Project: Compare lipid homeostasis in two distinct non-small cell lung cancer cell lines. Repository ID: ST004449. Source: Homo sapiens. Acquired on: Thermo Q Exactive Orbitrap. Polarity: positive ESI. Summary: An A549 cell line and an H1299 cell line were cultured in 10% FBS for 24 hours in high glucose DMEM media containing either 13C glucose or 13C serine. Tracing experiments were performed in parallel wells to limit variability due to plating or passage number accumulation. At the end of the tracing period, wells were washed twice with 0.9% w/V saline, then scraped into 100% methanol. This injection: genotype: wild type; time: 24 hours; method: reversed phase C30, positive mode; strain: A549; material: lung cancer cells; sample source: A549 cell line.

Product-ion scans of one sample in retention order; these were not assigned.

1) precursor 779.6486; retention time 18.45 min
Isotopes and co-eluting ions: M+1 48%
mz	RA (%)
60.0807	1.7
81.0699	1.3
86.0963	7.4
91.9977	1.1
124.9994	3.1
184.0732	100.0
185.0764	5.1
186.0777	2.2
390.2992	1.0

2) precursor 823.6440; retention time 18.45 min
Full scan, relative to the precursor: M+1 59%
mz	RA (%)
60.0809	1.2
86.0963	8.0
124.9998	3.4
184.0732	100.0
185.0769	4.9

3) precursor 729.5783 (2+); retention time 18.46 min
mz	RA (%)
67.0542	14.1
69.0699	11.5
81.0698	21.4
83.0854	11.5
95.0855	20.6
105.0697	27.7
109.1011	11.1
117.0697	13.9
121.1010	11.2
131.0853	17.9
184.0733	18.8
366.2993	30.6
384.3257	51.3
385.3294	16.1
401.3511	20.0
412.3561	38.0
429.3838	14.5
588.5546	100.0

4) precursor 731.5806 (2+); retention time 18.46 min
mz	RA (%)
105.0698	62.0
106.0731	12.2
117.0698	11.4
122.0961	7.2
131.0854	15.1
184.0731	29.4
355.2974	6.4
356.3023	7.6
384.3256	41.8
385.3290	55.2
386.3411	84.6
387.3445	100.0
401.3508	19.9
402.3548	27.5
403.3679	22.9
404.3711	24.6
590.5618	23.9
668.6188	15.3

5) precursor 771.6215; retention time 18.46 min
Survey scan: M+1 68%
mz	RA (%)
60.0809	1.4
86.0964	7.0
124.9996	3.0
184.0733	100.0
185.0768	4.2

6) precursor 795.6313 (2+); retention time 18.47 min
mz	RA (%)
60.0809	1.9
86.0963	7.6
111.0915	3.0
124.9998	3.8
184.0732	100.0
185.0767	4.2
654.5511	1.2

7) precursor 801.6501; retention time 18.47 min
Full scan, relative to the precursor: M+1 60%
mz	RA (%)
60.0810	1.3
86.0963	7.2
124.9996	3.4
184.0732	100.0
185.0769	4.2
186.0765	1.2

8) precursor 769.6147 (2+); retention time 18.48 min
mz	RA (%)
57.0700	1.2
60.0809	1.4
71.0855	1.2
81.0698	1.4
86.0963	7.5
95.0854	1.7
124.9998	2.7
184.0732	100.0
185.0767	4.0
341.3040	2.8
342.3088	2.4
628.5377	3.5

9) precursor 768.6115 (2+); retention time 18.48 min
mz	RA (%)
57.0701	3.5
60.0808	1.8
67.0542	2.4
71.0854	3.6
81.0698	3.7
85.1012	2.5
86.0963	7.6
91.0539	2.9
93.0698	1.9
95.0854	4.2
105.0699	2.3
109.1012	3.2
119.0853	1.8
124.9996	3.1
184.0732	100.0
185.0771	4.1
341.3044	11.5
627.5337	7.8

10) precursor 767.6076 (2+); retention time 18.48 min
mz	RA (%)
60.0810	1.8
86.0963	7.5
124.9998	3.4
184.0732	100.0
185.0767	6.2
186.0771	1.4

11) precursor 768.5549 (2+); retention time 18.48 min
mz	RA (%)
57.0701	5.4
67.0542	3.0
71.0855	4.1
81.0698	3.8
85.1011	2.9
86.0963	7.8
91.0542	3.7
93.0699	2.2
95.0854	5.3
105.0697	2.6
109.1011	2.6
119.0853	3.1
124.9997	2.8
133.1010	2.3
184.0732	100.0
185.0768	4.2
341.3045	13.7
627.5333	9.4

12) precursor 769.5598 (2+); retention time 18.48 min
mz	RA (%)
57.0701	1.7
60.0809	1.7
67.0542	1.5
71.0855	1.7
81.0697	1.9
85.1012	1.2
86.0963	8.0
91.0542	1.3
95.0854	2.4
105.0698	1.0
109.1009	1.2
119.0855	1.2
124.9997	3.1
184.0732	100.0
185.0769	4.6
341.3043	3.6
342.3082	4.1
628.5373	5.1

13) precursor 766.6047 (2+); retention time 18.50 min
mz	RA (%)
60.0809	1.4
86.0964	8.0
124.9997	3.1
184.0732	100.0
185.0768	7.5
186.0777	2.1

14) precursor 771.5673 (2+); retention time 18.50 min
mz	RA (%)
57.0701	1.8
60.0809	2.0
67.0542	1.4
71.0854	1.4
79.0541	1.1
81.0697	1.5
85.1011	1.3
86.0963	8.1
91.0540	1.3
95.0853	2.0
97.1011	1.1
105.0698	1.0
119.0855	1.4
124.9998	2.4
184.0732	100.0
185.0767	4.4
344.3147	5.7
630.5452	4.7

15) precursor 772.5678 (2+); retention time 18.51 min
mz	RA (%)
57.0700	2.1
60.0808	1.4
71.0854	1.9
81.0696	1.4
86.0964	8.3
91.0541	1.2
93.0700	1.0
95.0854	2.0
124.9997	2.8
184.0732	100.0
185.0767	7.6
344.3157	3.9
345.3174	3.0
631.5447	4.3

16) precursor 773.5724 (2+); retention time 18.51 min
mz	RA (%)
57.0700	1.1
60.0809	2.1
81.0698	1.0
86.0963	7.7
124.9997	3.2
184.0732	100.0
185.0768	4.4
344.3143	1.0
346.3221	2.0
632.5498	2.5

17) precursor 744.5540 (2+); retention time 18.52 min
mz	RA (%)
67.0542	13.4
69.0699	19.8
81.0698	21.0
83.0854	18.4
95.0854	21.0
97.1012	17.5
109.1009	12.0
111.1166	7.3
121.1011	14.8
135.1166	10.0
149.1322	6.3
184.0734	25.7
265.2532	13.0
308.2946	7.4
339.2890	7.3
384.3253	7.8
386.3427	11.0
603.5344	100.0

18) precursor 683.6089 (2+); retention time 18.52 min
mz	RA (%)
83.0854	6.4
100.1119	60.5
101.1153	16.2
105.0698	29.4
117.0697	18.2
117.1387	9.7
131.0853	19.5
355.2987	13.5
364.3581	8.8
365.3593	15.9
366.3626	13.0
381.3830	40.5
382.3867	88.4
383.3898	52.3
384.3255	100.0
386.3416	7.7
401.3531	28.1
647.6356	80.5

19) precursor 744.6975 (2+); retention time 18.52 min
mz	RA (%)
55.0545	8.4
67.0542	15.3
69.0699	22.1
81.0698	22.9
83.0854	22.5
95.0854	28.2
97.1011	18.8
105.0695	8.4
109.1011	13.8
121.1010	15.6
135.1167	15.3
184.0732	33.0
265.2526	14.1
308.2941	7.9
339.2890	7.9
384.3260	10.0
386.3409	14.1
603.5341	100.0

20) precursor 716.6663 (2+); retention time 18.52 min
mz	RA (%)
104.6002	3.2
105.0698	48.8
111.1158	3.1
117.0698	12.6
122.0963	6.8
131.0856	13.7
162.6410	3.5
184.0731	23.4
193.2063	3.6
235.0389	3.2
355.2990	10.8
358.3105	9.8
384.3257	69.4
386.3411	100.0
401.3534	24.4
403.3677	23.6
485.0006	3.4
667.6102	7.9

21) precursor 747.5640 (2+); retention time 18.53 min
mz	RA (%)
67.0545	16.5
69.0699	21.9
81.0698	22.5
83.0854	16.6
95.0853	24.8
97.1012	15.3
105.0698	23.2
109.1011	17.8
131.0856	19.3
135.1162	15.6
184.0732	45.1
265.2525	17.8
384.3257	87.9
385.3292	90.9
401.3527	50.9
402.3551	60.7
606.5439	100.0
666.6021	26.2

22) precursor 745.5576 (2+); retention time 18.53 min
mz	RA (%)
55.0544	8.6
67.0542	14.7
69.0699	20.5
81.0698	21.8
83.0854	21.8
95.0855	21.6
97.1010	15.5
105.0698	7.8
109.1011	12.6
121.1011	14.3
135.1172	8.5
184.0733	76.7
265.2521	12.2
384.3269	10.3
385.3287	8.0
386.3422	8.7
387.3443	11.0
604.5368	100.0

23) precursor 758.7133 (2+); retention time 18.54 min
mz	RA (%)
58.0653	3.1
60.0807	2.9
74.0964	32.9
86.0963	6.0
97.1010	2.7
105.0697	33.5
117.0697	4.7
122.0967	4.9
131.0854	4.6
184.0731	100.0
185.0766	5.4
384.3260	44.7
386.3412	7.8
401.3521	23.1
414.3723	82.2
431.3986	16.8
617.5834	10.3
695.6425	3.8

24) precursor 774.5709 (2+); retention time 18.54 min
mz	RA (%)
57.0701	1.2
60.0809	1.9
74.0963	3.5
81.0698	1.3
86.0963	7.8
95.0854	1.1
105.0697	1.5
124.9998	2.5
131.0850	1.2
184.0732	100.0
185.0767	7.7
346.3203	2.2
347.3235	3.5
384.3241	2.0
401.3496	1.3
412.3558	1.5
429.3829	1.3
633.5540	3.9

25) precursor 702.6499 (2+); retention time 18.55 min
mz	RA (%)
105.0697	38.7
106.0731	5.9
117.0696	20.0
122.0960	6.1
131.0854	25.3
132.0887	5.1
145.1009	9.1
355.2992	14.1
356.3014	13.0
358.3095	22.0
367.2978	4.8
368.3013	4.5
375.3366	5.6
384.3253	76.3
385.3286	100.0
401.3517	36.3
402.3552	42.6
666.6002	13.1

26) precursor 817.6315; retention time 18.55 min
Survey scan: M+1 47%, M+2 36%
mz	RA (%)
60.0810	2.6
86.0962	7.3
124.9996	3.9
184.0733	100.0
185.0775	5.1
186.0772	2.1

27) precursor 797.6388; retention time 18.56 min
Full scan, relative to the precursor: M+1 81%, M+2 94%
mz	RA (%)
60.0808	2.0
86.0963	7.7
97.0759	1.5
124.9996	3.4
184.0733	100.0
185.0768	4.8
656.5548	2.0

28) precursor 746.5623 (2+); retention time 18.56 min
mz	RA (%)
81.0698	2.1
95.0852	3.0
105.0698	17.6
117.0697	11.8
122.0960	2.9
131.0853	13.0
143.0853	2.4
145.1009	5.4
159.1164	3.1
184.0733	7.0
187.1483	1.9
201.1633	3.0
355.2989	12.9
367.2989	6.5
384.3253	100.0
401.3517	52.1
605.5388	3.1
665.5967	16.1

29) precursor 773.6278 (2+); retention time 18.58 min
mz	RA (%)
57.0700	1.7
60.0810	2.4
67.0542	1.5
71.0854	1.8
79.0541	1.3
81.0697	2.4
85.1009	1.4
86.0963	8.5
91.0540	1.3
95.0854	2.2
109.1012	1.4
119.0855	1.6
124.9996	3.7
184.0732	100.0
185.0764	4.7
344.3136	1.8
346.3212	5.6
632.5524	5.9

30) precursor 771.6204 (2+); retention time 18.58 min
mz	RA (%)
57.0701	8.0
67.0542	5.5
69.0699	3.9
71.0855	6.7
81.0699	6.7
85.1009	4.1
86.0963	7.8
91.0539	5.6
93.0698	3.6
95.0854	7.1
105.0698	4.3
109.1010	3.6
119.0851	3.8
184.0732	100.0
185.0770	4.8
203.1792	4.5
344.3145	18.3
630.5438	17.3

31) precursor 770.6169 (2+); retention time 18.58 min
mz	RA (%)
57.0700	7.5
67.0541	3.4
71.0854	5.4
81.0698	5.5
85.1012	4.5
86.0963	7.7
91.0542	4.7
95.0853	6.9
105.0698	3.7
119.0852	4.7
124.9997	4.1
133.1011	3.2
184.0732	100.0
185.0767	5.0
341.3042	7.3
342.3070	8.3
343.3098	10.0
629.5413	18.3

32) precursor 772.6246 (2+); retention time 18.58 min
mz	RA (%)
57.0701	4.7
67.0542	2.2
71.0855	2.8
81.0698	4.1
85.1011	2.6
86.0963	7.4
91.0540	2.8
93.0696	2.2
95.0854	4.0
105.0699	2.0
109.1011	2.4
119.0854	2.2
124.9999	3.4
184.0733	100.0
185.0770	8.9
344.3140	6.6
345.3173	6.0
631.5478	9.1

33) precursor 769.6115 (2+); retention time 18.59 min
mz	RA (%)
57.0701	17.8
67.0543	10.1
69.0700	6.4
71.0855	15.6
81.0699	14.6
85.1011	10.0
86.0963	6.9
91.0541	12.9
93.0698	7.6
95.0854	19.5
97.1011	7.4
105.0698	6.5
109.1009	7.5
119.0856	7.8
184.0732	100.0
341.3042	26.6
342.3084	25.6
628.5376	33.5

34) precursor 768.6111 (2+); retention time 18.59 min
mz	RA (%)
57.0701	32.5
67.0542	24.3
71.0855	31.0
79.0541	12.6
81.0698	23.9
85.1012	22.8
91.0541	20.8
93.0698	15.9
95.0855	35.3
97.1010	13.2
105.0699	16.5
109.1011	18.7
119.0853	21.3
133.1010	14.2
184.0733	68.5
203.1789	14.6
341.3046	100.0
627.5346	66.6

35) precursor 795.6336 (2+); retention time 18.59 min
mz	RA (%)
57.0700	1.7
60.0809	1.8
67.0542	1.0
71.0853	1.0
81.0696	2.0
83.0853	1.9
86.0964	8.2
111.0914	8.2
124.9998	3.1
184.0733	100.0
185.0770	5.4
367.3239	1.3
610.5619	4.2
654.5514	2.0

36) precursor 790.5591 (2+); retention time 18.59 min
mz	RA (%)
57.0701	1.7
60.0808	1.6
67.0542	1.3
69.0701	1.6
71.0853	1.6
81.0698	1.8
83.0853	1.7
85.1010	1.1
86.0963	8.6
95.0855	2.6
97.1010	1.4
104.1070	1.2
109.1007	1.6
124.9997	3.7
184.0732	100.0
185.0767	12.2
186.0770	1.0
605.5500	7.6

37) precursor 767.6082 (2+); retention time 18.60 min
mz	RA (%)
60.0809	1.8
86.0963	8.3
104.1072	1.2
124.9995	3.9
184.0733	100.0
185.0766	6.2
186.0775	1.1

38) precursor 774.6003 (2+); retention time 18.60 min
mz	RA (%)
60.0809	1.4
74.0963	3.4
86.0963	6.6
91.0541	1.1
95.0854	1.3
105.0698	1.3
125.0000	2.5
184.0732	100.0
185.0767	3.8
347.3251	1.6
384.3235	2.4
401.3558	1.2
412.3563	2.0
633.5521	2.7

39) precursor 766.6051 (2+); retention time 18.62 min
mz	RA (%)
60.0808	2.2
86.0963	8.0
104.1071	1.4
124.9998	2.9
184.0733	100.0
185.0764	7.2
186.0777	1.6

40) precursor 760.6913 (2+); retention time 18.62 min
mz	RA (%)
60.0810	1.9
86.0963	8.2
124.9997	2.8
184.0732	100.0
384.3261	3.6
401.3528	2.0

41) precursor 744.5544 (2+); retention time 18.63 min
mz	RA (%)
60.0810	14.2
67.0541	12.2
69.0699	20.6
81.0698	29.0
83.0854	21.0
95.0855	31.4
97.1012	19.1
105.0698	47.8
109.1010	15.7
121.1011	16.7
135.1168	15.0
184.0734	100.0
265.2523	12.1
384.3257	71.0
386.3410	75.0
401.3521	32.3
403.3685	18.7
603.5343	98.4

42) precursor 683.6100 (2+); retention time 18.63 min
mz	RA (%)
100.1120	63.6
101.1154	18.5
105.0698	30.3
117.0698	18.6
117.1385	12.1
131.0852	23.4
145.1011	8.1
355.2984	15.4
364.3566	7.8
365.3600	23.4
366.3627	16.3
367.2993	5.4
381.3838	45.6
382.3867	99.3
383.3902	63.7
384.3253	100.0
401.3512	26.4
647.6345	79.1

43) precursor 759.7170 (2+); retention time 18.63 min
mz	RA (%)
59.0605	7.8
74.0964	24.4
86.0963	8.4
91.9917	5.2
105.0700	25.1
106.0732	5.1
131.0856	7.5
184.0733	100.0
384.3242	18.9
385.3273	19.6
386.3385	5.1
401.3496	7.8
402.3557	10.0
414.3726	29.8
415.3763	37.5
431.4008	4.7
432.4017	7.7
618.5814	4.9

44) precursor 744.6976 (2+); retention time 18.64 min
mz	RA (%)
57.0700	11.3
67.0541	18.7
69.0699	19.1
81.0697	24.0
83.0855	18.5
95.0854	35.1
97.1012	15.7
105.0697	45.6
109.1012	16.9
117.0700	10.8
121.1010	13.2
184.0732	94.7
265.2528	11.0
384.3255	67.3
386.3411	86.7
401.3518	33.2
403.3670	20.1
603.5334	100.0

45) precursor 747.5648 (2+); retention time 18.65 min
mz	RA (%)
95.0853	6.9
105.0698	25.5
106.0733	5.7
117.0698	18.0
131.0856	22.0
132.0887	5.7
145.1012	6.8
184.0734	16.8
355.2991	12.6
356.3016	13.9
367.2985	5.2
368.3026	5.2
384.3257	82.6
385.3289	100.0
401.3527	44.7
402.3557	53.5
606.5423	15.1
666.5996	26.6

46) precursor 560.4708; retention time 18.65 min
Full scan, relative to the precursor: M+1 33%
mz	RA (%)
59.9358	63.9
213.2432	97.4
215.8527	76.2
224.9260	100.0
249.2706	90.2
416.0517	94.4

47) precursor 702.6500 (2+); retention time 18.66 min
mz	RA (%)
105.0697	39.9
106.0733	6.3
117.0698	22.0
122.0959	6.5
131.0853	26.3
132.0892	4.7
145.1009	11.7
187.1483	5.3
355.2988	12.5
356.3029	11.6
358.3095	27.7
367.2986	5.9
375.3370	7.5
384.3255	84.2
385.3288	100.0
401.3523	40.4
402.3559	43.8
666.5981	15.4

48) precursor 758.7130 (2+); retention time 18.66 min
mz	RA (%)
74.0964	50.6
91.9978	4.3
105.0697	44.8
117.0698	9.9
122.0963	9.1
131.0855	10.0
145.1008	5.2
184.0733	66.8
355.2994	8.9
367.3004	4.7
384.3255	66.1
386.3410	13.4
401.3523	28.1
412.3568	7.7
414.3726	100.0
431.3988	21.5
617.5804	4.8
695.6399	9.8

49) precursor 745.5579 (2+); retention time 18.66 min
mz	RA (%)
57.0700	8.6
60.0809	10.9
67.0543	11.0
71.0854	12.5
81.0699	18.0
95.0854	17.9
97.1010	9.9
105.0701	27.6
109.1011	12.6
184.0732	100.0
384.3269	36.8
385.3299	25.0
386.3409	30.2
387.3447	30.4
401.3529	22.2
402.3551	15.2
404.3699	11.1
604.5374	76.5

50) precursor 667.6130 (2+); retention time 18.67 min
mz	RA (%)
100.1120	87.4
101.1154	18.2
105.0698	98.4
117.0699	13.3
117.1385	17.5
122.0960	14.3
131.0854	26.0
311.2947	24.8
312.2969	25.6
367.3736	13.8
381.3840	17.7
382.3876	47.8
383.3924	40.4
384.3267	48.0
384.4022	51.6
385.4057	30.7
386.3414	100.0
649.6498	60.9

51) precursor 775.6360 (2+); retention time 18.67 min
mz	RA (%)
60.0807	1.6
74.0963	4.0
86.0963	7.7
105.0697	1.1
111.0915	1.7
124.9999	3.1
184.0732	100.0
185.0767	7.4
384.3264	1.1
412.3548	1.1
634.5690	2.1

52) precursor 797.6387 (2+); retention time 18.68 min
mz	RA (%)
57.0701	1.3
60.0809	2.1
86.0963	7.1
97.0759	2.3
124.9998	3.9
184.0732	100.0
185.0772	4.9
612.5723	1.2
697.1999	1.2

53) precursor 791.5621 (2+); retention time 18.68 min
mz	RA (%)
57.0700	1.8
69.0697	1.5
71.0854	1.8
81.0697	2.1
83.0854	1.9
85.1011	1.7
86.0963	7.6
95.0856	3.1
97.1010	2.0
109.1012	1.9
111.0915	3.5
123.1165	1.3
124.9998	2.7
184.0732	100.0
185.0764	6.6
186.0780	2.8
605.5477	1.3
606.5524	11.8

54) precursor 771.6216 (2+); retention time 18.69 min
mz	RA (%)
57.0699	1.2
60.0809	2.1
67.0541	1.4
71.0855	1.0
81.0698	1.3
83.0852	1.1
85.1009	1.2
86.0964	8.0
91.0544	1.0
95.0854	2.1
124.9997	2.4
184.0733	100.0
185.0771	5.6
344.3156	2.7
630.5492	6.0

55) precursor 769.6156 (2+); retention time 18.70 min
mz	RA (%)
57.0700	3.2
60.0810	2.0
67.0541	2.3
69.0700	1.7
71.0854	3.3
81.0699	2.3
85.1007	2.0
86.0963	7.5
91.0540	2.3
93.0699	1.7
95.0856	2.7
104.1069	1.4
124.9999	3.5
184.0732	100.0
185.0768	6.0
341.3048	4.4
342.3073	3.8
628.5378	8.8

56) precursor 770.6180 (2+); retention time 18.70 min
mz	RA (%)
57.0700	1.3
60.0808	1.7
67.0543	1.8
71.0854	1.4
81.0697	2.0
83.0855	1.4
86.0964	8.3
91.9907	1.6
95.0853	2.3
97.1011	1.8
104.1071	1.1
121.1011	1.7
124.9996	2.8
184.0733	100.0
185.0770	5.2
341.3043	1.4
343.3135	1.7
629.5458	6.4

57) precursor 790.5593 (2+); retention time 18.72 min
mz	RA (%)
57.0701	4.7
67.0543	3.4
69.0699	3.8
71.0855	5.1
81.0698	5.3
83.0854	5.2
85.1011	3.1
86.0964	7.2
95.0854	7.8
97.1010	4.2
109.1012	4.9
121.1008	2.8
124.9996	4.5
135.1170	2.8
184.0733	100.0
185.0768	12.7
352.2839	2.7
605.5497	28.8

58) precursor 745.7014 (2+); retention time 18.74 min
mz	RA (%)
57.0701	8.4
60.0809	7.9
67.0542	11.4
81.0698	10.4
86.0962	8.9
95.0855	16.3
105.0698	39.7
109.1010	9.2
184.0733	100.0
384.3255	42.4
385.3289	28.2
386.3416	31.2
387.3447	41.0
401.3549	22.6
402.3558	15.4
403.3672	8.6
404.3699	11.2
604.5371	51.7

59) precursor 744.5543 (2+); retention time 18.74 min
mz	RA (%)
57.0700	9.9
60.0808	11.9
67.0541	10.8
71.0854	10.0
81.0699	17.1
83.0854	8.5
95.0855	22.9
105.0698	44.0
109.1008	11.6
131.0852	11.7
184.0732	100.0
355.2979	7.5
384.3253	59.8
386.3410	72.8
400.3587	8.3
401.3513	27.2
403.3680	22.2
603.5341	66.8

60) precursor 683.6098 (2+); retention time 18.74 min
mz	RA (%)
100.1119	67.9
101.1153	22.6
105.0699	40.9
117.0697	19.6
117.1387	12.5
131.0855	26.8
145.1013	9.8
355.2998	15.5
364.3570	12.3
365.3599	24.6
366.3624	14.9
381.3834	50.9
382.3867	93.2
383.3894	72.9
384.3255	91.5
386.3404	6.6
401.3524	33.3
647.6350	100.0
